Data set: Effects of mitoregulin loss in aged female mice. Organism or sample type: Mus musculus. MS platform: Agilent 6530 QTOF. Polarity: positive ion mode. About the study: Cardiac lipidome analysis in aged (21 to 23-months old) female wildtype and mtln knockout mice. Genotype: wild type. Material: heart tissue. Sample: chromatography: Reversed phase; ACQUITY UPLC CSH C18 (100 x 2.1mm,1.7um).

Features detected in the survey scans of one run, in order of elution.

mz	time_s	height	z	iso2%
338.341	218	2.5e3	-	-
400.324	218	2.1e3	-	-
518.393	218	2.1e3	-	-
466.348	218	2.0e3	-	-
720.450	218	2.0e3	3	-
168.121	218	1.8e3	-	-
708.955	219	1.5e4	2	-
532.418	219	2.8e3	1	-
462.301	219	1.8e3	-	-
1416.897	219	1.7e3	1	-
608.392	220	2.5e3	1	-
550.381	220	2.4e3	1	-
117.055	220	2.0e3	-	-
1117.611	221	1.3e4	1	24
1290.625	221	5.2e3	1	-
1112.652	221	3.0e3	1	-
711.399	221	2.5e3	-	-
455.453	221	2.2e3	-	-
472.973	221	2.1e3	3	-
637.306	221	2.4e4	1	8
682.365	221	1.4e4	1	10
222.112	221	7.1e3	-	-
675.261	221	6.9e3	1	15
736.411	221	6.0e3	1	-
710.406	221	5.8e3	-	-
1360.705	221	4.9e3	1	39
1295.583	221	3.4e3	1	-
1374.720	221	3.0e3	1	-
752.442	221	2.4e3	1	49
696.385	221	2.0e3	1	-
681.343	221	1.9e3	-	-
643.319	221	1.7e3	-	-
668.349	221	1.7e3	-	-
588.359	222	2.5e3	-	-
587.379	222	2.0e3	-	-
548.304	223	2.4e3	-	-
939.430	223	1.7e3	-	-
454.389	223	1.4e4	1	8
535.675	224	6.6e3	3	-
1001.560	224	2.4e3	1	-
